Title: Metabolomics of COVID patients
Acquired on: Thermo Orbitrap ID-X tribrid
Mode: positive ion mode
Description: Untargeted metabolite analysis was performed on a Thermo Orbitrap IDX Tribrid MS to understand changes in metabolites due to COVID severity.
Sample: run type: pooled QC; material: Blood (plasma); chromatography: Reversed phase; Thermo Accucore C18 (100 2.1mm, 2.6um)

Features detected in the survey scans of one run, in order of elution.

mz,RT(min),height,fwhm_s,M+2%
197.0785,7.60,3.0e5,5,-
167.0703,7.60,2.2e5,22,-
194.0812,7.61,2.5e5,5,-
235.0582,7.61,2.4e5,18,-
221.0122,7.61,2.2e5,5,-
102.0552,7.62,1.6e6,11,-
95.0857,7.62,2.2e5,12,-
393.1520,7.62,1.9e5,6,-
455.1227,7.62,1.6e5,5,-
109.1014,7.63,2.0e6,3,-
190.0710,7.63,2.4e5,46,-
149.0597,7.63,1.9e5,18,-
167.1043,7.64,6.5e5,5,-
229.0749,7.64,3.5e5,5,-
127.1119,7.65,1.6e5,6,-
116.9482,7.66,2.8e5,44,-
146.0601,7.67,7.8e5,6,-
520.3329,7.67,3.0e5,6,-
503.3063,7.68,2.3e5,5,-
525.2883,7.69,3.6e5,5,-
242.1307,7.73,3.7e5,5,-
136.9542,7.73,3.4e5,46,-
101.0086,7.74,1.1e6,9,-
143.1067,7.74,2.2e5,5,-
266.1653,7.74,2.2e5,7,-
534.3120,7.74,1.7e5,3,-
539.2675,7.74,1.6e5,4,-
120.9794,7.75,2.3e5,11,-
70.9807,7.76,6.0e5,6,-
344.0140,7.76,4.9e5,315,-
412.2095,7.76,2.6e5,6,-
301.1184,7.76,1.8e5,4,-
288.2075,7.76,1.6e5,2,-
243.0876,7.77,5.2e5,6,-
323.0558,7.77,2.6e5,11,-
455.0372,7.78,1.8e6,14,15
229.1411,7.80,1.4e6,12,-
256.0010,7.80,3.8e5,11,-
288.2080,7.80,2.2e5,5,-
263.0874,7.80,1.7e5,7,-
477.0192,7.80,1.6e5,7,-
89.9612,7.80,1.6e5,32,-
332.2433,7.81,9.6e5,5,-
372.1584,7.81,6.1e5,6,36
246.9957,7.81,2.6e5,7,-
380.0222,7.82,8.2e5,5,-
70.9807,7.82,6.5e5,4,-
73.0650,7.82,2.4e5,44,-
104.9483,7.82,2.3e5,47,-
318.0520,7.83,1.4e6,5,6
169.0859,7.83,1.8e5,11,-
102.0551,7.84,1.5e6,5,-
346.2223,7.85,5.8e5,6,-
207.1591,7.85,2.6e5,11,-
151.0754,7.85,2.0e5,4,-
230.1444,7.85,1.9e5,11,-
101.0085,7.86,1.0e6,3,-
293.0886,7.86,3.9e5,11,-
127.0391,7.88,2.2e5,147,-
235.1054,7.88,2.2e5,9,-
360.1012,7.88,1.8e5,4,-
235.0768,7.88,1.7e5,10,-
293.0886,7.91,4.8e5,7,-
84.0446,7.91,3.6e5,8,-
301.1183,7.91,2.0e5,6,-
211.1304,7.91,2.0e5,5,-
70.9807,7.92,5.3e5,4,-
316.0833,7.92,3.0e5,7,-
452.7372,7.92,2.4e5,9,-
231.0609,7.92,1.9e5,6,-
217.0452,7.92,1.9e5,6,-
210.9900,7.93,7.3e5,6,-
143.1067,7.93,7.3e5,9,-
243.0162,7.93,5.9e5,6,-
225.0434,7.93,5.0e5,6,-
315.0541,7.93,4.3e5,5,-
257.0744,7.93,4.1e5,17,-
223.0452,7.93,3.8e5,5,-
179.0016,7.93,3.7e5,6,-
199.0346,7.93,3.7e5,6,-
301.0384,7.93,3.3e5,3,-
294.0956,7.93,3.1e5,9,-
212.9855,7.93,2.8e5,5,-
301.1411,7.93,2.4e5,7,-
183.0992,7.93,1.8e5,7,-
239.0227,7.94,1.8e6,5,-
102.0551,7.94,1.6e6,3,-
225.0071,7.94,9.5e5,5,-
160.9910,7.94,7.6e5,5,-
283.0279,7.94,4.7e5,5,-
245.0115,7.94,2.8e5,5,-
257.0332,7.94,1.9e5,6,-
329.0334,7.94,1.7e5,6,-
211.0278,7.95,6.0e5,6,-
209.0659,7.95,3.2e5,6,-
229.0006,7.95,3.0e5,5,-
217.0820,7.96,1.5e6,128,-
293.0886,7.96,4.4e5,7,-
120.9794,7.96,2.2e5,5,-
237.0967,7.96,1.3e6,351,-
240.0261,7.96,1.7e5,6,-
238.1073,7.97,2.6e5,6,-
141.0911,7.99,2.8e5,6,-
162.9914,7.99,2.5e5,136,-
181.0836,7.99,2.1e5,8,-
414.1481,8.01,1.8e5,6,-
218.0854,8.01,1.6e5,20,-
101.0086,8.02,1.1e6,6,-
70.9807,8.02,6.4e5,4,-
293.0884,8.02,3.9e5,5,-
88.9528,8.02,3.6e5,198,-
144.1020,8.02,1.9e5,6,-
149.0961,8.02,1.5e5,5,-
176.0706,8.03,2.1e6,2,-
264.1958,8.03,7.3e5,6,-
235.1035,8.03,2.3e5,22,-
260.0230,8.05,6.1e5,6,-
130.0652,8.06,1.0e6,5,-
235.0854,8.06,8.1e5,14,-
293.0884,8.06,4.1e5,14,-
101.0085,8.07,1.1e6,3,-
198.0526,8.07,4.0e5,5,-
265.1993,8.07,1.6e5,6,-
348.0138,8.07,1.5e5,27,-
163.0754,8.09,3.7e5,6,-
84.0446,8.09,3.5e5,22,-
185.1148,8.10,1.0e6,5,-
102.9705,8.10,3.8e5,137,-
247.0853,8.10,2.1e5,3,-
163.1329,8.10,1.8e5,5,-
102.0551,8.12,1.5e6,9,-
361.2458,8.12,1.8e5,6,-
245.0696,8.13,1.5e5,5,-
101.0086,8.14,1.2e6,7,-
158.1904,8.14,7.6e5,8,-
251.1853,8.14,2.5e5,9,-
70.9807,8.15,6.3e5,8,-
293.0905,8.15,3.2e5,6,-
174.9915,8.15,2.4e5,40,-
273.1673,8.16,5.0e5,9,-
338.1512,8.16,4.1e5,5,-
79.0215,8.17,3.0e5,142,-
144.1747,8.17,2.3e5,5,-
235.1055,8.17,1.6e5,6,-
131.0492,8.18,1.6e5,6,-
84.9612,8.19,2.4e5,13,-
252.1430,8.19,1.5e5,6,-
231.0878,8.20,3.1e5,6,-
330.2276,8.21,4.4e5,5,-
276.1265,8.22,7.6e5,7,-
88.0395,8.22,3.5e5,66,-
195.0628,8.23,3.8e5,5,-
294.0957,8.23,2.5e5,21,-
601.2192,8.24,1.5e6,5,35
109.1014,8.24,2.3e5,8,-
195.0992,8.24,2.0e5,5,-
70.9807,8.25,6.3e5,5,-
155.0295,8.25,1.6e5,16,-
212.0894,8.25,1.6e5,5,-
221.0785,8.26,4.8e5,5,-
153.0910,8.26,1.8e5,7,-
144.1020,8.26,1.7e5,6,-
181.0860,8.27,6.2e5,5,-
237.0434,8.27,2.5e5,5,-
181.0712,8.27,1.7e5,15,-
213.1122,8.28,4.8e5,5,-
235.0861,8.29,7.0e5,16,-
251.0080,8.29,2.2e5,16,-
383.1013,8.29,1.6e5,8,-
163.0606,8.30,8.8e5,17,-
220.1367,8.30,2.1e5,6,-
102.0552,8.31,1.4e6,17,-
101.0086,8.31,1.3e6,9,-
296.1217,8.31,2.9e5,6,-
134.9588,8.32,1.2e6,28,-
70.9807,8.33,6.8e5,3,-
130.9653,8.33,5.1e5,57,-
120.1020,8.33,4.2e5,188,-
293.0887,8.33,2.5e5,5,-
199.0942,8.33,2.5e5,5,-
293.1081,8.37,2.6e5,12,-
87.0807,8.41,2.3e5,106,-
330.1815,8.41,1.8e5,5,-
253.0973,8.42,1.8e6,6,-
271.1079,8.42,7.9e5,6,-
125.0390,8.42,1.5e5,31,-
149.0962,8.43,4.7e5,6,-
321.1311,8.43,4.5e5,6,-
135.0806,8.43,4.4e5,7,-
165.0759,8.43,3.8e5,5,-
299.1492,8.43,3.5e5,5,-
355.0601,8.43,2.0e5,4,-
383.1014,8.44,2.5e5,6,-
294.0954,8.44,1.9e5,17,-
286.2015,8.46,8.6e5,6,-
70.9807,8.46,7.0e5,5,-
235.0854,8.46,6.8e5,19,-
386.0617,8.46,2.4e5,5,-
118.9639,8.47,2.4e5,32,-
263.0298,8.47,2.0e5,5,-
106.9639,8.48,5.4e5,34,-
288.2172,8.49,2.2e5,9,-
332.2433,8.49,1.6e5,6,-
301.1185,8.50,2.2e5,6,-
330.2277,8.51,4.8e5,10,-
293.1077,8.51,2.3e5,13,-
101.0086,8.52,1.4e6,19,-
322.2015,8.53,7.8e5,5,-
246.1853,8.54,3.2e5,6,-
193.1312,8.56,8.1e5,5,-
70.9807,8.56,7.4e5,3,-
279.0842,8.56,5.2e5,5,-
180.1748,8.56,2.7e5,6,-
341.0544,8.56,1.9e5,6,-
263.0593,8.56,1.6e5,5,-
161.0962,8.57,6.5e5,6,-
201.0887,8.57,1.7e5,5,-
337.0147,8.58,1.9e5,72,-
235.0871,8.60,5.7e5,2,-
129.0660,8.60,2.7e5,22,-
293.0886,8.60,2.1e5,9,-
239.0485,8.62,2.3e5,5,-
102.0552,8.63,1.4e6,7,-
184.1333,8.63,1.9e5,5,-
429.1798,8.65,3.9e5,5,-
214.0898,8.65,2.5e5,55,-
235.0995,8.67,7.2e5,16,-
256.1696,8.67,5.2e5,6,-
293.1079,8.67,2.2e5,19,-
370.0238,8.67,1.5e5,60,-
367.9912,8.68,6.2e5,185,-
70.9807,8.69,8.3e5,7,-
167.0856,8.69,5.0e5,7,-
312.2171,8.69,3.8e5,5,-
178.0863,8.69,3.3e5,5,-
272.2010,8.70,4.4e5,7,-
149.0961,8.70,4.4e5,9,-
308.1858,8.70,4.5e5,5,-
321.1310,8.70,3.6e5,7,-
135.0805,8.70,3.0e5,12,-
383.1013,8.70,2.9e5,9,-
301.1184,8.70,2.5e5,7,-
299.1491,8.70,2.4e5,9,-
311.2048,8.71,3.6e5,7,-
165.0758,8.71,2.1e5,9,-
245.1384,8.72,1.5e5,5,-
293.0890,8.73,1.9e5,14,-
294.0954,8.73,1.6e5,9,-
70.9807,8.74,7.5e5,3,-
235.0855,8.74,6.4e5,15,-
325.1712,8.74,3.7e5,5,-
149.0234,8.75,6.7e5,98,-
237.1097,8.75,1.6e5,21,-
102.0551,8.77,1.4e6,8,-
330.2276,8.77,1.8e5,6,-
311.1556,8.77,1.6e5,5,-
70.9807,8.78,7.3e5,6,-
319.1290,8.80,2.0e5,6,-
106.9639,8.81,6.3e5,19,-
134.9966,8.82,4.3e5,160,-
293.0883,8.83,1.7e5,8,-
102.0551,8.86,1.3e6,5,-
143.1067,8.86,5.6e5,6,-
183.0992,8.86,2.3e5,6,-
245.0697,8.87,3.8e5,5,-
169.0860,8.87,1.8e5,37,-
300.2170,8.88,4.0e5,10,-
108.9594,8.88,2.4e5,46,-
235.0856,8.89,6.5e5,9,-
235.0869,8.90,4.6e5,3,-
101.0086,8.91,1.4e6,14,-
411.1714,8.91,2.1e5,5,-
70.9807,8.92,7.7e5,3,-
106.9639,8.92,6.0e5,6,-
253.0973,8.92,6.0e5,5,-
271.1654,8.94,8.4e5,8,-
312.1709,8.94,1.9e5,5,-
263.1027,8.94,1.9e5,5,-
102.0552,8.95,1.4e6,8,-
154.1227,8.99,1.6e6,5,-
235.0994,8.99,6.8e5,14,-
293.1080,8.99,1.5e5,10,-
132.0656,9.00,3.1e5,58,-
315.1440,9.00,1.5e5,5,-
102.0552,9.01,1.3e6,3,-
159.1169,9.01,2.3e5,5,-
134.9588,9.03,1.8e6,39,-
248.0530,9.03,2.1e5,6,-
70.9807,9.04,8.7e5,9,-
130.0652,9.06,3.3e5,10,-
101.0086,9.07,1.4e6,10,-
102.0551,9.07,1.2e6,5,-
116.9483,9.07,6.4e5,51,-
368.0874,9.07,1.8e5,6,-
371.0199,9.08,1.2e6,325,-
106.9639,9.08,7.3e5,15,-
518.1125,9.08,1.9e5,10,-
447.9724,9.08,1.5e5,54,-
70.9807,9.09,7.4e5,3,-
235.0856,9.09,5.9e5,9,-
461.9880,9.09,3.1e5,99,-
98.9844,9.09,2.8e5,47,-
301.1184,9.09,2.1e5,6,-
432.2016,9.09,2.1e5,5,-
273.0396,9.09,1.7e5,93,-
134.9588,9.10,2.0e6,4,-
319.1291,9.10,1.6e5,7,-
159.0765,9.13,5.6e5,81,-
125.0962,9.13,2.2e5,7,-
102.0551,9.14,1.3e6,8,-
211.0942,9.14,1.1e6,5,-
217.1435,9.14,6.4e5,5,-
203.1278,9.14,4.3e5,5,-
171.1017,9.14,2.1e5,5,-
185.1173,9.15,4.9e5,5,-
273.0647,9.15,2.8e5,5,-
227.0592,9.15,2.6e5,5,-
118.9437,9.15,2.3e5,38,-
135.0805,9.15,2.1e5,8,-
321.1310,9.16,1.9e5,5,-
383.1013,9.16,1.7e5,7,-
273.0234,9.16,1.6e5,5,-
235.0870,9.17,3.6e5,4,-
257.0574,9.17,2.5e5,5,-
149.0961,9.17,1.9e5,8,-
235.0855,9.18,5.1e5,14,-
316.1310,9.18,2.4e5,5,-
211.0642,9.20,2.6e5,7,-
109.1013,9.21,6.9e5,9,-
227.1255,9.22,8.6e5,8,-
70.9807,9.22,7.7e5,5,-
257.0697,9.22,3.2e5,9,-
261.0632,9.22,1.9e5,7,-
187.1329,9.23,3.8e5,9,-
447.2140,9.23,1.5e5,7,-
354.0718,9.24,7.9e5,6,5
155.1067,9.24,4.9e5,12,-
195.0992,9.25,4.2e5,9,-
182.9024,9.26,3.6e5,104,-
336.0635,9.27,3.2e5,8,28
265.1508,9.27,1.9e5,6,-
393.0020,9.28,1.6e5,91,-
130.0652,9.29,2.8e5,5,-
322.1803,9.29,2.0e5,5,-
102.0551,9.30,1.2e6,4,-
190.0862,9.30,5.4e5,5,-
183.1015,9.30,1.6e5,8,-
235.0995,9.31,6.3e5,35,-
120.9795,9.32,7.8e5,34,-
84.0446,9.33,3.8e5,63,-
149.0122,9.34,5.7e5,106,-
235.0855,9.34,5.0e5,14,-
123.0034,9.34,3.3e5,109,-
293.1383,9.34,1.9e5,8,-
70.9806,9.35,8.3e5,3,-
244.0141,9.35,4.7e5,140,-
238.0896,9.35,3.7e5,5,-
329.0769,9.35,2.9e5,4,-
235.0869,9.36,4.2e5,5,-
403.9825,9.41,1.5e5,58,-
104.9483,9.42,5.0e5,51,-
89.9612,9.43,3.9e5,51,-
106.9639,9.44,1.1e6,16,-
127.0347,9.44,6.2e5,100,-
70.9806,9.45,8.3e5,2,-
354.1270,9.45,5.9e5,5,-
102.0551,9.46,1.3e6,32,-
291.0124,9.46,2.4e5,63,-
288.0041,9.47,1.1e6,122,-
130.9653,9.47,4.7e5,32,-
129.0303,9.47,3.4e5,112,-
309.9860,9.47,1.7e5,65,-
70.9807,9.48,9.2e5,11,-
116.9482,9.50,8.0e5,19,-
362.1169,9.50,2.8e5,5,-
216.9113,9.52,3.1e5,68,-
88.0759,9.52,2.4e5,83,-
235.0851,9.53,5.0e5,3,-
106.9639,9.54,1.1e6,6,-
400.0773,9.55,4.4e5,5,-
330.2277,9.55,2.0e5,8,-
299.1104,9.56,1.7e5,5,-
591.3180,9.56,1.5e5,5,-
235.0870,9.57,3.4e5,4,-
125.0390,9.57,1.8e5,76,-
116.9483,9.57,9.9e5,6,-
144.9921,9.57,3.0e5,118,-
106.9639,9.58,1.1e6,3,-
407.1966,9.58,3.1e5,5,-
214.0897,9.58,2.0e5,30,-
235.0995,9.60,4.3e5,11,-
187.1264,9.60,3.9e5,5,-
106.9437,9.60,2.7e5,28,-
143.9590,9.60,1.7e5,25,-
89.9612,9.61,4.7e5,8,-
125.0962,9.61,1.8e5,7,-
332.2127,9.61,1.6e5,10,-
245.0697,9.62,6.2e5,4,-
183.0992,9.62,3.2e5,4,-
271.1654,9.62,1.7e5,7,-
